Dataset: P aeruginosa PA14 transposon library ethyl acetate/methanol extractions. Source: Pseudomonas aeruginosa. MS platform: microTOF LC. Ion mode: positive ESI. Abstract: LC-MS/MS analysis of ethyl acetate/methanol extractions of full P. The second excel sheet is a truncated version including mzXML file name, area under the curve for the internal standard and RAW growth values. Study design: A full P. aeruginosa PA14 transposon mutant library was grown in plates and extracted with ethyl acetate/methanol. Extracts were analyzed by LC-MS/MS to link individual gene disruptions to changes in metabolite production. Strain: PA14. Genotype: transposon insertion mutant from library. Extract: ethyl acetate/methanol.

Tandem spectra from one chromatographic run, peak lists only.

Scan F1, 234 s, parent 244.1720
picco 159.068: 747 | picco 160.074: 65 | picco 168.078: 31 | picco 172.076: 234 | picco 173.083: 59 | picco 175.061: 27 | picco 184.076: 216 | picco 185.082: 137 | picco 186.089: 38 | picco 199.095: 31 | picco 242.156: 153 | picco 244.170: 1000

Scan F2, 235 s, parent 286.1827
picco 117.055: 87 | picco 132.042: 106 | picco 144.044: 81 | picco 156.085: 98 | picco 159.069: 503 | picco 162.064: 85 | picco 168.081: 119 | picco 172.079: 202 | picco 175.064: 202 | picco 183.073: 157 | picco 184.076: 529 | picco 185.075: 106 | picco 186.064: 202 | picco 188.064: 123 | picco 198.088: 493 | picco 199.100: 183 | picco 212.105: 98 | picco 226.121: 115 | picco 241.146: 96 | picco 242.901: 130 | picco 269.919: 93 | picco 286.182: 1000

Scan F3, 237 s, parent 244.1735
picco 159.068: 544 | picco 160.073: 71 | picco 172.075: 168 | picco 173.081: 33 | picco 184.077: 19 | picco 244.171: 1000

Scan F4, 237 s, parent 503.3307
picco 159.081: 37 | picco 211.090: 32 | picco 242.159: 42 | picco 244.168: 1000 | picco 245.169: 134 | picco 246.150: 41 | picco 258.164: 32 | picco 260.164: 509 | picco 261.168: 77 | picco 262.153: 31

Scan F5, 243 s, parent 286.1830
picco 146.063: 92 | picco 158.060: 103 | picco 159.068: 524 | picco 160.074: 57 | picco 162.058: 171 | picco 172.076: 113 | picco 173.076: 68 | picco 175.062: 234 | picco 183.072: 151 | picco 184.076: 392 | picco 185.081: 176 | picco 186.086: 178 | picco 188.071: 56 | picco 198.090: 370 | picco 199.096: 184 | picco 202.093: 55 | picco 210.090: 81 | picco 212.107: 70 | picco 240.138: 58 | picco 270.179: 56 | picco 284.200: 74 | picco 286.180: 1000

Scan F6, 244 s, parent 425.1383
picco 169.963: 88 | picco 175.053: 132 | picco 177.966: 88 | picco 183.070: 162 | picco 187.978: 88 | picco 192.980: 136 | picco 203.106: 107 | picco 259.960: 99 | picco 282.847: 140 | picco 285.199: 114 | picco 289.009: 934 | picco 292.996: 103 | picco 295.003: 114 | picco 301.008: 165 | picco 305.004: 107 | picco 307.018: 1000 | picco 308.023: 118 | picco 331.215: 107 | picco 334.001: 184 | picco 336.994: 173 | picco 352.138: 92 | picco 373.948: 88

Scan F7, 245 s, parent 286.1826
picco 116.048: 48 | picco 132.043: 74 | picco 146.059: 59 | picco 158.060: 193 | picco 159.068: 565 | picco 160.076: 61 | picco 162.054: 156 | picco 171.069: 66 | picco 172.075: 191 | picco 173.076: 69 | picco 175.063: 130 | picco 183.065: 145 | picco 184.076: 430 | picco 185.081: 130 | picco 186.084: 91 | picco 188.072: 75 | picco 198.093: 407 | picco 199.095: 98 | picco 214.110: 49 | picco 226.123: 64 | picco 284.198: 74 | picco 286.181: 1000

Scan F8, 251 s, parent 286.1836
picco 146.059: 70 | picco 156.081: 58 | picco 158.061: 164 | picco 159.067: 503 | picco 160.075: 118 | picco 162.053: 192 | picco 172.075: 211 | picco 174.055: 59 | picco 175.063: 86 | picco 176.072: 89 | picco 183.066: 109 | picco 184.076: 356 | picco 185.083: 116 | picco 186.085: 117 | picco 188.067: 123 | picco 198.091: 458 | picco 199.096: 78 | picco 212.105: 74 | picco 226.123: 59 | picco 240.135: 106 | picco 284.201: 59 | picco 286.180: 1000

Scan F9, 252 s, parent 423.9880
picco 185.007: 98 | picco 187.984: 94 | picco 189.973: 104 | picco 191.972: 88 | picco 202.127: 98 | picco 207.996: 98 | picco 227.960: 111 | picco 228.078: 124 | picco 228.991: 85 | picco 257.152: 81 | picco 267.903: 85 | picco 288.828: 91 | picco 289.012: 1000 | picco 291.019: 81 | picco 293.000: 91 | picco 294.948: 143 | picco 307.018: 228 | picco 331.214: 107 | picco 333.985: 147 | picco 334.979: 94 | picco 335.997: 88 | picco 377.990: 121

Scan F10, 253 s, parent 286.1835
picco 146.059: 49 | picco 156.072: 46 | picco 158.059: 116 | picco 159.067: 499 | picco 160.072: 90 | picco 162.055: 187 | picco 172.074: 199 | picco 174.054: 42 | picco 175.063: 127 | picco 176.068: 76 | picco 183.069: 191 | picco 184.076: 234 | picco 185.080: 127 | picco 186.083: 115 | picco 188.068: 88 | picco 198.091: 389 | picco 199.094: 68 | picco 202.086: 40 | picco 212.105: 60 | picco 240.141: 67 | picco 284.194: 49 | picco 286.179: 1000

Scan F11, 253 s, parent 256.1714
picco 117.055: 110 | picco 147.065: 249 | picco 159.068: 819 | picco 160.086: 90 | picco 162.055: 83 | picco 168.076: 95 | picco 169.017: 78 | picco 170.061: 83 | picco 172.077: 166 | picco 173.083: 176 | picco 174.056: 105 | picco 175.062: 1000 | picco 182.062: 73 | picco 184.076: 560 | picco 185.085: 359 | picco 186.060: 897 | picco 187.067: 81 | picco 188.071: 259 | picco 196.074: 90 | picco 202.081: 132 | picco 215.087: 81 | picco 256.169: 760

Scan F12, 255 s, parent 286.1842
picco 146.059: 61 | picco 156.083: 72 | picco 158.059: 143 | picco 159.067: 561 | picco 160.072: 96 | picco 162.055: 116 | picco 172.075: 185 | picco 173.081: 39 | picco 174.056: 47 | picco 175.062: 143 | picco 176.068: 77 | picco 183.068: 187 | picco 184.076: 395 | picco 185.082: 112 | picco 188.072: 64 | picco 198.091: 439 | picco 199.096: 115 | picco 212.107: 98 | picco 226.124: 73 | picco 240.139: 71 | picco 268.172: 33 | picco 286.181: 1000

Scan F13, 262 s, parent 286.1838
picco 130.065: 52 | picco 146.059: 46 | picco 158.060: 109 | picco 159.068: 823 | picco 160.073: 100 | picco 162.055: 271 | picco 172.076: 283 | picco 173.082: 44 | picco 175.062: 145 | picco 176.071: 56 | picco 183.069: 152 | picco 184.074: 319 | picco 185.080: 96 | picco 186.087: 203 | picco 188.071: 105 | picco 198.091: 415 | picco 199.096: 70 | picco 200.100: 63 | picco 212.105: 74 | picco 270.185: 45 | picco 284.197: 122 | picco 286.180: 1000

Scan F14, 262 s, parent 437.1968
picco 203.033: 373 | picco 214.041: 745 | picco 224.947: 589 | picco 225.043: 451 | picco 245.861: 451 | picco 274.093: 392 | picco 286.179: 628 | picco 287.021: 647 | picco 289.003: 1000 | picco 290.020: 373 | picco 303.104: 471 | picco 305.940: 667 | picco 307.022: 628 | picco 321.965: 628 | picco 334.997: 392 | picco 380.857: 686 | picco 390.155: 431

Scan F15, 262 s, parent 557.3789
picco 159.075: 92 | picco 160.081: 44 | picco 171.069: 42 | picco 175.061: 65 | picco 188.070: 52 | picco 195.975: 45 | picco 198.087: 54 | picco 203.042: 58 | picco 270.184: 1000 | picco 271.184: 194 | picco 272.202: 896 | picco 273.205: 208 | picco 284.208: 91 | picco 285.199: 38 | picco 286.179: 875 | picco 287.180: 292 | picco 288.193: 529 | picco 289.198: 115 | picco 324.027: 84 | picco 326.199: 49 | picco 379.006: 38 | picco 501.110: 44

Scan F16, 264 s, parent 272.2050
picco 158.059: 18 | picco 159.068: 482 | picco 160.072: 60 | picco 168.080: 53 | picco 172.076: 243 | picco 173.080: 51 | picco 184.076: 307 | picco 185.081: 218 | picco 186.089: 77 | picco 198.090: 20 | picco 270.185: 421 | picco 272.201: 1000

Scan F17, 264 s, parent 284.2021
picco 146.057: 131 | picco 156.079: 118 | picco 158.059: 368 | picco 159.068: 762 | picco 160.069: 211 | picco 162.053: 302 | picco 172.072: 381 | picco 173.080: 88 | picco 174.056: 96 | picco 175.062: 390 | picco 176.069: 88 | picco 183.067: 277 | picco 184.076: 913 | picco 185.082: 241 | picco 186.058: 218 | picco 188.072: 167 | picco 198.091: 1000 | picco 199.093: 144 | picco 212.107: 143 | picco 226.121: 93 | picco 240.141: 129 | picco 284.199: 244

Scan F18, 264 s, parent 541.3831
picco 270.184: 1000 | picco 271.189: 152 | picco 272.200: 795 | picco 273.206: 87

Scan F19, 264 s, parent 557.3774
picco 146.070: 33 | picco 159.066: 62 | picco 185.086: 90 | picco 199.092: 77 | picco 270.184: 901 | picco 271.183: 139 | picco 272.200: 1000 | picco 273.199: 139 | picco 284.200: 173 | picco 286.179: 696 | picco 287.187: 131 | picco 288.196: 755 | picco 289.194: 184 | picco 297.195: 33 | picco 298.213: 52 | picco 322.685: 41 | picco 333.096: 44 | picco 339.854: 36 | picco 347.190: 39 | picco 398.827: 40 | picco 401.083: 39 | picco 512.301: 51

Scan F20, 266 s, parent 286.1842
picco 130.066: 35 | picco 146.061: 33 | picco 158.060: 115 | picco 159.069: 503 | picco 160.075: 77 | picco 162.055: 214 | picco 171.069: 40 | picco 172.075: 164 | picco 174.054: 37 | picco 175.062: 98 | picco 176.071: 39 | picco 183.068: 118 | picco 184.076: 319 | picco 185.082: 96 | picco 186.085: 135 | picco 188.071: 40 | picco 198.092: 368 | picco 199.095: 89 | picco 212.107: 65 | picco 226.122: 34 | picco 240.138: 96 | picco 286.181: 1000

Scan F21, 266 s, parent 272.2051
picco 130.064: 14 | picco 158.060: 16 | picco 159.069: 436 | picco 160.072: 65 | picco 168.081: 46 | picco 172.076: 208 | picco 173.081: 47 | picco 175.064: 15 | picco 184.077: 275 | picco 185.082: 163 | picco 186.089: 74 | picco 198.090: 35 | picco 199.096: 19 | picco 270.187: 454 | picco 272.203: 1000

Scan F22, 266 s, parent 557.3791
picco 159.073: 43 | picco 160.081: 30 | picco 270.184: 909 | picco 271.189: 180 | picco 272.202: 556 | picco 273.203: 77 | picco 286.180: 1000 | picco 287.187: 182 | picco 288.196: 368 | picco 289.201: 65

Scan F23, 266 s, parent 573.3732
picco 286.181: 1000 | picco 287.184: 140 | picco 288.196: 278

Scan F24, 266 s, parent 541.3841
picco 184.077: 36 | picco 185.083: 77 | picco 270.186: 1000 | picco 271.193: 174 | picco 272.200: 958 | picco 273.201: 87 | picco 286.182: 193

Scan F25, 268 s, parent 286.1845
picco 146.059: 47 | picco 156.078: 59 | picco 158.059: 133 | picco 159.069: 865 | picco 160.074: 96 | picco 162.056: 292 | picco 172.075: 250 | picco 173.081: 44 | picco 175.063: 153 | picco 183.068: 191 | picco 184.077: 486 | picco 185.083: 213 | picco 186.085: 254 | picco 188.070: 82 | picco 198.092: 566 | picco 199.096: 97 | picco 200.102: 49 | picco 212.106: 110 | picco 226.124: 95 | picco 240.139: 72 | picco 270.185: 54 | picco 286.182: 1000

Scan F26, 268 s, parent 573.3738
picco 183.070: 33 | picco 199.091: 30 | picco 261.123: 32 | picco 272.193: 36 | picco 284.200: 70 | picco 285.228: 34 | picco 286.182: 1000 | picco 287.186: 229 | picco 288.194: 480 | picco 289.198: 181 | picco 314.202: 30 | picco 329.189: 31 | picco 331.367: 34 | picco 414.951: 55 | picco 433.249: 34 | picco 472.371: 53

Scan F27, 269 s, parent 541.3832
picco 164.106: 31 | picco 185.080: 38 | picco 270.186: 1000 | picco 271.192: 177 | picco 272.203: 989 | picco 273.206: 140 | picco 284.203: 37 | picco 286.174: 110 | picco 359.134: 33 | picco 368.985: 30 | picco 376.035: 30 | picco 380.784: 36 | picco 515.960: 37 | picco 517.177: 33 | picco 520.691: 33

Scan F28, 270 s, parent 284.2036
picco 146.056: 67 | picco 158.062: 136 | picco 159.068: 640 | picco 160.073: 176 | picco 162.058: 73 | picco 172.074: 315 | picco 173.080: 107 | picco 174.054: 71 | picco 175.061: 249 | picco 176.069: 69 | picco 183.063: 87 | picco 184.077: 270 | picco 185.085: 143 | picco 186.063: 254 | picco 188.071: 133 | picco 196.074: 60 | picco 198.091: 419 | picco 199.094: 69 | picco 200.093: 52 | picco 226.125: 57 | picco 240.137: 76 | picco 284.200: 1000

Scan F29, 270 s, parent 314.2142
picco 130.080: 71 | picco 158.057: 77 | picco 159.072: 89 | picco 160.076: 207 | picco 161.082: 79 | picco 162.054: 100 | picco 172.076: 207 | picco 175.065: 152 | picco 184.075: 287 | picco 185.083: 177 | picco 188.067: 142 | picco 198.085: 85 | picco 202.087: 75 | picco 212.105: 94 | picco 216.102: 67 | picco 238.125: 132 | picco 243.936: 91 | picco 245.102: 79 | picco 290.890: 71 | picco 296.200: 181 | picco 312.197: 159 | picco 314.214: 1000

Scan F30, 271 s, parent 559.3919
picco 159.062: 33 | picco 162.055: 61 | picco 247.132: 42 | picco 270.186: 909 | picco 271.192: 297 | picco 272.199: 1000 | picco 273.206: 212 | picco 284.195: 52 | picco 285.182: 33 | picco 286.183: 127 | picco 287.188: 64 | picco 288.194: 630 | picco 289.200: 144 | picco 290.216: 44 | picco 300.197: 35 | picco 341.950: 33
